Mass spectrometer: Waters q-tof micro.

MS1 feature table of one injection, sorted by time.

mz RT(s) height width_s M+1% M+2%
855.723 502 3.5e3 2 - -
941.796 502 2.8e3 3 - -
1003.799 502 1.5e3 3 - -
940.845 502 1.4e3 3 - -
859.714 502 2.7e3 3 63 25
942.787 502 1.4e3 2 - -
843.742 503 6.4e3 2 54 21
908.774 503 4.0e3 3 - -
840.787 503 2.6e3 2 - -
1021.904 503 1.8e3 2 - -
1058.912 503 1.4e3 2 76 -
875.828 503 1.4e3 1 - -
968.863 503 4.4e3 7 - -
937.824 503 3.4e3 1 - -
383.366 503 2.6e3 2 - -
987.824 503 1.8e3 1 - -
936.832 503 6.8e3 4 - -
923.750 503 4.1e3 2 45 42
915.782 503 3.7e3 3 - -
939.857 503 2.0e3 3 - -
1027.821 503 1.4e3 2 - -
931.750 503 1.8e3 3 - -
932.767 503 1.7e3 2 - -
882.745 503 1.7e3 2 - -
911.824 504 4.2e3 3 - -
897.757 504 1.7e3 1 - -
861.799 504 1.6e3 2 - -
195.122 504 1.4e3 5 - -
947.802 504 3.2e3 3 72 -
973.873 504 2.1e3 1 - -
917.791 504 4.9e3 1 - -
917.836 504 4.2e3 2 - -
862.818 504 3.0e3 4 57 -
970.855 504 2.1e3 1 - -
867.770 504 1.7e3 2 - -
947.780 504 1.4e3 2 - -
918.802 504 4.9e3 3 25 -
978.781 504 1.6e3 3 72 -
857.742 504 1.4e3 3 - -
916.769 504 1.4e3 1 - -
912.835 505 1.0e4 3 66 27
942.847 505 7.8e3 8 - -
963.777 505 2.0e3 5 83 40
953.866 505 2.5e3 1 - -
952.780 505 1.0e4 5 53 -
883.760 505 2.8e3 2 - -
864.828 505 2.1e3 2 - -
837.807 505 1.8e3 2 - -
921.781 505 1.6e3 2 - -
891.792 505 4.8e3 2 64 -
907.756 505 2.5e3 2 70 -
848.804 505 1.6e3 4 57 -
886.818 506 7.3e3 3 72 -
891.773 506 3.4e3 1 - -
963.841 506 2.0e3 3 - -
927.852 506 1.4e3 4 - -
998.891 506 2.6e3 10 45 -
888.821 507 2.6e3 2 35 -
938.850 507 6.2e3 3 55 29
928.759 507 2.6e3 3 - -
960.887 507 3.5e3 4 - -
822.786 507 1.7e3 3 65 -
934.870 508 6.9e3 4 - -
1032.894 508 3.7e3 2 - -
790.557 508 1.4e3 13 - -
912.833 508 7.8e3 2 - -
984.887 508 5.3e3 8 - -
605.550 508 2.8e3 3 29 -
577.517 508 2.6e3 3 27 -
917.791 508 2.0e3 4 - -
968.868 508 1.4e3 2 - -
1007.882 509 2.4e3 3 - -
860.801 509 2.2e3 3 - -
918.857 509 1.5e3 3 - -
579.533 509 3.7e3 3 - -
1006.868 509 2.3e3 3 - -
861.799 509 1.8e3 4 - -
367.336 509 1.5e3 6 - -
886.770 510 1.9e3 2 - -
551.501 510 1.8e3 3 - -
938.838 510 1.6e3 2 - -
960.836 510 1.5e3 1 - -
1010.905 510 3.0e3 3 - -
909.866 510 1.6e3 1 - -
1024.915 510 1.6e3 4 - -
1023.889 510 1.5e3 2 - -
1009.897 510 5.8e3 9 - -
886.812 510 2.9e3 2 61 -
1029.826 511 1.9e3 2 - -
977.790 511 5.6e3 8 63 -
944.892 511 2.2e3 1 - -
961.821 511 8.7e3 11 64 -
997.890 511 3.6e3 11 - -
1003.806 511 3.4e3 7 65 35
923.793 511 2.3e3 2 - -
1029.814 511 1.8e3 3 - -
960.905 511 1.7e3 2 - -
984.880 512 4.8e3 3 - -
987.836 512 5.3e3 8 63 -
338.344 512 3.6e3 2 - -
1023.905 512 2.0e3 7 55 -
937.811 512 1.8e3 1 - -
888.837 512 4.4e3 6 - -
885.769 512 3.3e3 2 - -
383.329 512 2.2e3 3 39 -
965.789 512 1.7e3 4 79 34
970.874 512 3.0e3 6 - -
723.676 512 2.0e3 3 - -
973.888 512 1.4e3 3 - -
1034.908 513 4.7e3 5 77 -
889.838 513 4.5e3 5 - -
845.794 513 3.4e3 3 68 -
1013.850 513 3.2e3 6 53 -
371.364 513 2.0e3 1 - -
925.816 513 1.7e3 2 - -
944.862 513 7.3e3 5 - -
589.555 513 4.3e3 3 48 -
722.681 513 3.8e3 3 64 -
727.634 513 2.7e3 3 - -
939.773 513 2.3e3 3 55 36
950.815 513 2.1e3 2 - -
965.799 513 1.9e3 2 - -
923.803 513 6.7e3 4 - -
903.847 513 5.2e3 4 - -
696.664 513 5.0e3 3 54 -
701.616 513 3.1e3 3 61 -
899.733 513 2.0e3 2 - -
1039.868 513 1.6e3 4 - -
717.593 513 1.6e3 3 56 -
887.745 513 1.4e3 1 45 -
890.846 513 4.2e3 3 58 -
970.886 513 3.2e3 2 - -
1008.895 513 8.4e3 9 - -
371.358 513 2.5e3 3 - -
940.781 513 2.0e3 4 - -
924.806 514 3.8e3 3 - -
867.835 514 3.2e3 2 - -
871.777 514 2.7e3 2 60 -
949.820 514 2.3e3 5 - -
1036.917 514 2.2e3 7 - -
577.518 514 2.0e3 6 26 -
864.829 514 7.7e3 4 44 -
960.865 514 2.0e3 3 - -
877.833 514 8.4e3 3 - -
858.740 514 6.1e3 3 38 14
913.758 514 2.8e3 5 68 27
977.802 514 2.0e3 1 - -
722.509 514 1.8e3 18 - -
938.838 514 1.7e3 3 - -
1029.826 514 1.4e3 3 - -
819.778 514 7.3e3 3 55 16
564.543 514 6.9e3 3 - -
960.804 514 1.4e3 3 - -
753.652 514 4.1e3 3 62 -
931.842 514 3.8e3 2 - -
921.858 514 1.7e3 1 - -
996.892 514 1.6e3 7 - -
195.124 514 1.4e3 5 - -
748.696 515 9.6e3 2 55 17
779.668 515 1.6e3 2 - -
839.809 515 2.2e3 2 - -
769.623 515 1.8e3 3 67 -
670.654 515 1.7e3 2 - -
897.787 515 6.5e3 4 66 -
565.553 515 4.2e3 3 36 -
884.757 515 2.5e3 2 - -
913.766 515 2.5e3 2 - -
670.645 515 1.7e3 2 39 -
793.765 515 5.7e3 2 62 19
960.826 515 1.5e3 2 - -
774.712 516 3.6e3 3 64 22
923.811 516 2.8e3 1 - -
675.606 516 2.2e3 2 40 -
551.501 516 2.1e3 3 - -
921.843 516 1.4e3 2 - -
866.818 516 8.7e3 5 63 -
831.720 516 6.3e3 3 62 -
851.814 516 4.4e3 2 - -
939.780 516 1.7e3 1 - -
800.730 516 1.5e3 2 55 -
920.806 516 1.8e3 3 - -
986.916 516 1.8e3 1 - -
914.852 517 4.0e3 6 - -
871.772 517 3.7e3 2 62 29
935.791 517 3.3e3 3 51 -
872.770 517 2.0e3 2 53 -
887.743 517 1.7e3 3 - -
301.141 517 1.4e3 12 - -
919.812 517 3.1e3 4 - -
965.861 517 1.4e3 2 - -
940.866 517 3.3e3 5 - -
893.784 518 1.6e3 3 - -
963.834 519 1.2e4 4 75 28
979.808 519 9.7e3 4 70 33
1005.821 519 5.1e3 6 - -
999.903 519 4.8e3 4 81 -
990.853 519 3.8e3 5 - -
1025.922 519 2.1e3 4 - -
920.826 519 1.8e3 2 - -
722.505 519 1.6e3 3 - -
915.857 519 3.1e3 6 43 -
935.782 519 2.0e3 2 - -
876.835 519 1.4e3 3 - -
1031.828 519 1.8e3 3 - -
966.886 519 1.5e3 2 - -
945.856 519 1.5e3 2 - -
973.890 520 8.0e3 3 77 31
989.850 520 5.1e3 5 - -
1037.921 520 1.6e3 2 46 -
961.891 520 4.7e3 4 - -
1006.827 520 3.1e3 4 49 -
936.869 520 1.7e3 2 - -
940.833 520 1.6e3 2 - -
956.807 520 1.8e3 2 - -
940.876 520 1.5e3 1 - -
928.778 520 7.3e3 2 - -
974.893 520 6.6e3 4 - -
1015.875 520 3.0e3 3 - -
1010.910 521 6.4e3 8 69 38
1032.846 521 1.8e3 3 - -
962.905 521 1.4e3 3 - -
1016.878 521 2.3e3 3 41 -
850.820 521 2.1e3 3 66 53
1034.905 521 2.6e3 4 - -
1015.864 521 2.0e3 6 - -
936.881 521 1.6e3 1 - -
947.875 522 1.0e4 3 70 25
1062.939 522 2.0e3 7 83 -
367.335 522 1.7e3 2 - -
961.796 522 1.4e3 1 - -
1037.927 522 3.5e3 8 - -
664.462 522 2.4e3 2 - -
930.776 522 1.6e3 3 - -
904.771 522 1.4e3 1 - -
909.859 522 4.5e3 3 26 -
1041.897 522 1.9e3 3 - -
1036.924 523 5.1e3 7 - -
1041.875 523 1.4e3 3 - -
921.858 523 9.1e3 2 55 -
1058.858 523 1.6e3 7 - -
1031.838 524 2.6e3 7 80 -
993.820 524 1.5e3 3 69 -
1016.863 524 1.6e3 4 - -
972.892 525 3.0e3 5 - -
912.790 525 2.3e3 4 - -
972.881 525 2.0e3 3 - -
967.806 525 2.1e3 3 55 -
896.816 525 2.0e3 2 - -
383.328 526 2.2e3 3 37 -
946.878 526 4.8e3 5 - -
951.834 526 2.2e3 5 - -
890.851 526 4.6e3 5 - -
967.817 526 2.3e3 2 - -
1057.854 526 2.2e3 3 - -
1041.880 526 1.8e3 3 87 -
916.869 526 1.6e3 2 - -
895.833 526 3.0e3 1 - -
959.892 526 1.7e3 1 - -
1038.926 526 1.6e3 3 - -
891.857 527 4.0e3 4 - -
895.798 527 2.8e3 1 - -
948.888 527 1.8e3 3 - -
918.873 527 1.6e3 4 - -
885.768 527 1.0e4 3 55 22
591.571 527 6.1e3 3 32 -
920.864 527 4.5e3 3 - -
847.809 527 3.5e3 3 66 27
941.795 527 1.6e3 3 - -
937.792 527 1.4e3 2 89 -
905.864 527 5.7e3 2 - -
750.712 527 3.7e3 2 54 15
892.862 527 3.6e3 3 - -
896.813 527 2.7e3 2 - -
907.861 528 2.6e3 3 - -
755.667 528 2.2e3 3 58 -
925.819 528 1.9e3 4 - -
771.638 528 1.8e3 2 - -
725.702 528 1.8e3 2 - -
931.887 528 1.5e3 3 - -
724.694 528 2.2e3 3 - -
1015.866 528 2.0e3 4 68 -
301.141 528 1.5e3 7 - -
745.622 528 1.5e3 3 - -
729.642 528 1.4e3 3 52 -
821.794 529 4.5e3 3 68 -
894.854 529 3.9e3 4 52 -
781.676 529 1.8e3 3 - -
797.661 529 1.7e3 2 56 -
1027.926 529 1.5e3 2 - -
859.748 529 9.3e3 2 54 -
879.845 529 5.4e3 2 - -
776.726 529 4.6e3 3 62 25
722.511 529 1.7e3 5 27 -
828.758 529 2.7e3 2 - -
861.766 529 2.0e3 2 - -
993.873 530 3.2e3 4 - -
829.762 530 2.4e3 2 - -
921.875 530 1.7e3 1 - -
865.832 530 2.5e3 1 - -
991.866 530 1.0e4 4 - -
1027.939 530 4.2e3 3 68 28
1012.926 530 7.9e3 7 89 48
1007.839 531 8.3e3 4 73 34
1017.879 531 3.3e3 3 - -
854.775 531 7.4e3 2 63 10
992.869 531 7.4e3 3 - -
875.704 531 1.9e3 3 70 -
988.919 531 9.9e3 4 33 -
1001.921 531 5.7e3 4 77 26
916.867 531 1.7e3 5 81 -
1090.979 531 3.2e3 2 - -
993.855 531 2.0e3 2 - -
722.507 531 1.8e3 14 - -
1095.932 531 1.4e3 1 86 -
1017.865 531 1.6e3 2 - -
975.913 532 3.3e3 1 40 -
1033.856 532 3.2e3 7 66 -
1116.993 532 2.8e3 3 93 -
942.887 532 1.7e3 2 - -
1091.979 532 2.6e3 4 - -
1038.941 532 3.9e3 7 85 -
1017.882 532 2.5e3 3 - -
338.342 533 4.4e3 41 - -
1111.895 533 1.4e3 2 65 -
939.834 533 9.2e3 4 74 22
955.809 533 8.5e3 3 60 33
1117.987 533 1.7e3 1 - -
975.907 533 4.3e3 4 52 -
1064.958 533 3.4e3 5 82 -
1085.890 533 1.6e3 5 - -
367.339 534 1.4e3 1 40 -
1069.912 534 2.1e3 5 - -
430.915 534 1.4e3 2 - -
195.123 535 1.5e3 30 - -
929.792 535 5.0e3 2 75 30
1059.864 535 1.4e3 4 - -
913.820 535 5.4e3 2 57 -
326.378 535 1.5e3 8 - -
1059.880 536 2.0e3 3 - -
1000.923 536 2.4e3 3 - -
979.867 536 1.9e3 4 - -
1043.894 536 1.9e3 4 49 -
974.908 537 3.6e3 6 - -
708.502 537 1.4e3 1 - -
1169.015 537 1.3e3 6 - -
980.866 537 1.4e3 3 - -
995.838 537 2.5e3 4 54 32
1060.874 537 1.5e3 6 37 -
1064.973 537 1.5e3 3 - -
301.142 538 1.6e3 4 - -
969.823 538 1.5e3 1 - -
948.896 539 3.9e3 4 88 42
913.800 539 3.2e3 3 - -
918.882 539 1.5e3 6 - -
934.899 539 1.5e3 2 - -
953.848 539 1.8e3 3 - -
892.872 539 4.2e3 3 59 15
897.826 539 3.6e3 4 57 -
892.865 540 3.2e3 4 78 -
1039.938 540 2.0e3 1 - -
1145.033 540 1.6e3 1 - -
923.866 540 2.0e3 5 - -
871.807 540 5.6e3 2 71 -
866.853 541 7.1e3 2 68 24
922.878 541 2.5e3 5 - -
907.875 541 2.5e3 2 - -
1038.959 541 2.4e3 2 - -
1021.904 541 1.9e3 4 24 -
888.787 541 1.7e3 2 - -
1035.871 541 4.2e3 6 66 35
593.583 541 3.3e3 3 46 -
778.742 541 3.3e3 2 67 29
849.828 541 2.2e3 2 - -
773.652 541 2.0e3 1 74 -
1046.914 541 1.9e3 2 - -
1041.960 541 4.4e3 5 65 -
1055.967 541 2.2e3 4 72 27
1098.950 541 1.8e3 4 - -
908.890 541 1.5e3 1 - -
565.558 541 1.5e3 2 - -
1019.896 541 7.3e3 4 85 12
664.456 541 2.5e3 26 - -
1124.953 541 1.4e3 3 50 -
338.342 542 4.3e3 10 - -
1149.979 542 1.8e3 4 77 25
1011.854 542 1.6e3 1 - -
913.787 542 1.4e3 2 - -
752.728 542 7.2e3 3 59 15
1092.989 542 6.8e3 4 88 37
757.683 542 3.7e3 2 62 16
1145.019 542 3.7e3 4 81 49
830.774 542 2.5e3 2 52 -
908.814 542 2.3e3 2 - -
1097.943 542 2.2e3 4 - -
1045.909 542 1.9e3 4 - -
1013.929 542 1.6e3 3 - -
301.144 542 1.5e3 2 - -
839.768 542 1.4e3 1 - -
861.747 542 6.4e3 2 60 17
960.830 542 1.7e3 4 92 36
